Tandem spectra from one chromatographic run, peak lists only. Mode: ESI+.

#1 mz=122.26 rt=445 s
# m, 4 to 15%
78.80, 103.91, 104.95, 122.00
# s, 15 to 50%
80.76
# vs, over 50%
101.92, 110.56

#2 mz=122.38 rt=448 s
# w, up to 4%
103.97
# m, 4 to 15%
80.80, 122.09
# s, 15 to 50%
110.03
# vs, over 50%
101.90, 110.64

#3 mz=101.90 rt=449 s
# w, up to 4%
81.37
# s, 15 to 50%
99.25
# vs, over 50%
90.32

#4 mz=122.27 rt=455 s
# m, 4 to 15%
78.92, 89.96, 103.84, 104.93
# s, 15 to 50%
80.83, 109.91, 122.03
# vs, over 50%
101.93, 110.70

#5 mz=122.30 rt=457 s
# m, 4 to 15%
80.82, 103.96, 104.96, 109.95, 122.03
# vs, over 50%
101.88, 110.62

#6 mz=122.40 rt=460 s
# w, up to 4%
103.88, 119.53
# m, 4 to 15%
80.84, 122.10
# s, 15 to 50%
110.15
# vs, over 50%
101.82, 110.79

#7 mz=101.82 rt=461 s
# m, 4 to 15%
81.39
# vs, over 50%
90.34, 99.19

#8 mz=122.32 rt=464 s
# w, up to 4%
89.90
# m, 4 to 15%
80.82, 103.94, 104.93, 122.04
# s, 15 to 50%
110.12
# vs, over 50%
101.92, 110.73

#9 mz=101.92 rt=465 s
# m, 4 to 15%
81.39
# s, 15 to 50%
99.22
# vs, over 50%
90.33

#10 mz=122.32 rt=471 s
# w, up to 4%
78.81, 104.96
# m, 4 to 15%
103.99, 121.97
# s, 15 to 50%
80.79
# vs, over 50%
101.90, 110.57

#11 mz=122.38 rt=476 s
# w, up to 4%
103.95, 104.92
# m, 4 to 15%
80.80, 122.12
# s, 15 to 50%
110.11
# vs, over 50%
101.90, 110.76

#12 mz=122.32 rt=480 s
# m, 4 to 15%
78.91, 103.86, 104.90, 121.95
# s, 15 to 50%
80.80
# vs, over 50%
101.82, 110.61

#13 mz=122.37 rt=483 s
# w, up to 4%
103.99, 104.89
# m, 4 to 15%
80.82, 122.09
# s, 15 to 50%
109.94
# vs, over 50%
101.88, 110.63

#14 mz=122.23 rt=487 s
# w, up to 4%
108.04
# m, 4 to 15%
88.96, 89.96, 93.94
# s, 15 to 50%
78.87, 103.92, 104.95, 110.08, 122.02
# vs, over 50%
80.79, 101.85, 110.78

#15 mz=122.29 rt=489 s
# w, up to 4%
78.87
# m, 4 to 15%
89.84, 103.94, 104.90, 122.06
# s, 15 to 50%
80.79, 110.01
# vs, over 50%
101.92, 110.64

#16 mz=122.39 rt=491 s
# w, up to 4%
103.90
# m, 4 to 15%
80.81, 104.86, 122.16
# s, 15 to 50%
110.01
# vs, over 50%
101.87, 110.76

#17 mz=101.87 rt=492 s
# w, up to 4%
101.88
# m, 4 to 15%
81.43
# vs, over 50%
90.32, 99.22

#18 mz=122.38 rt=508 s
# w, up to 4%
104.82
# m, 4 to 15%
80.84, 103.88, 122.16
# s, 15 to 50%
110.14
# vs, over 50%
101.88, 110.79

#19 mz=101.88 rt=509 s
# vs, over 50%
90.34, 99.10

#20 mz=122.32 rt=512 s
# w, up to 4%
104.94
# m, 4 to 15%
80.82, 103.99, 122.04
# vs, over 50%
101.82, 110.57

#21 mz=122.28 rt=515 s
# w, up to 4%
89.98
# m, 4 to 15%
103.96, 104.96, 122.11
# s, 15 to 50%
80.83, 109.99
# vs, over 50%
101.92, 110.62

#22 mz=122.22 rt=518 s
# w, up to 4%
78.93, 90.93, 93.81
# m, 4 to 15%
89.97
# s, 15 to 50%
104.01, 104.94, 109.80, 121.94
# vs, over 50%
80.77, 101.92, 110.66

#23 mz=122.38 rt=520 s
# w, up to 4%
103.97, 122.06
# m, 4 to 15%
80.79
# s, 15 to 50%
110.02
# vs, over 50%
101.88, 110.64

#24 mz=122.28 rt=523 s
# w, up to 4%
78.87, 119.19
# m, 4 to 15%
103.97, 104.79, 109.88, 122.05
# s, 15 to 50%
80.80
# vs, over 50%
101.90, 110.67

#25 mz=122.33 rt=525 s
# w, up to 4%
119.21
# m, 4 to 15%
103.93, 104.90, 122.17
# s, 15 to 50%
80.81, 110.05
# vs, over 50%
101.82, 110.75

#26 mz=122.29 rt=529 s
# w, up to 4%
78.89
# m, 4 to 15%
104.02, 104.94, 122.04
# s, 15 to 50%
80.78, 110.02
# vs, over 50%
101.91, 110.75

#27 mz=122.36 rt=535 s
# w, up to 4%
103.96
# m, 4 to 15%
80.75, 122.13
# vs, over 50%
101.93, 110.54

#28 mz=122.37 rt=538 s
# m, 4 to 15%
80.77, 104.00, 122.20
# s, 15 to 50%
110.19
# vs, over 50%
101.88, 110.79

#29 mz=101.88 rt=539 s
# w, up to 4%
81.37
# vs, over 50%
90.33, 99.19

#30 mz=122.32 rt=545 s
# w, up to 4%
103.90, 104.89
# m, 4 to 15%
80.81, 122.13
# vs, over 50%
101.90, 110.60

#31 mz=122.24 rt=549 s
# w, up to 4%
78.84
# m, 4 to 15%
103.96, 104.87, 122.10
# s, 15 to 50%
80.77, 110.12
# vs, over 50%
101.92, 110.74

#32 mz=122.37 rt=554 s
# w, up to 4%
103.97
# m, 4 to 15%
80.71, 122.10
# s, 15 to 50%
110.01
# vs, over 50%
101.89, 110.73

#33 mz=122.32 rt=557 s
# m, 4 to 15%
80.73, 103.93, 104.94, 110.00, 122.19
# vs, over 50%
101.83, 110.61

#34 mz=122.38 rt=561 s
# w, up to 4%
103.97
# m, 4 to 15%
80.81, 122.17
# s, 15 to 50%
110.10
# vs, over 50%
101.82, 110.74

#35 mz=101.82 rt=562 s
# w, up to 4%
101.84
# s, 15 to 50%
99.09
# vs, over 50%
90.35

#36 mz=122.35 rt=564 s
# w, up to 4%
104.99
# m, 4 to 15%
80.83, 103.87, 122.13
# s, 15 to 50%
110.05
# vs, over 50%
101.86, 110.75

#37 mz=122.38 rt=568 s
# m, 4 to 15%
80.82, 122.12
# s, 15 to 50%
110.07
# vs, over 50%
101.83, 110.75

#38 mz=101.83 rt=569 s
# w, up to 4%
81.30, 98.48
# s, 15 to 50%
99.23
# vs, over 50%
90.35

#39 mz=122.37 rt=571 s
# w, up to 4%
103.95, 104.87
# m, 4 to 15%
80.72, 110.05, 122.21
# vs, over 50%
101.83, 110.72

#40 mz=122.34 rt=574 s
# m, 4 to 15%
103.96, 104.83, 122.14
# s, 15 to 50%
80.79, 110.04
# vs, over 50%
101.90, 110.75

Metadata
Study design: Extracts and isolated major compounds from Cudrania tricuspidata and the fungus Penicillium alli were analysed by mass spectrometry, probably for molecular networking. No treatment comparison is designed.
Run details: material: 4'-O-methylalpinumisoflavone; run type: standard
Title: Cudrania Other Instrument
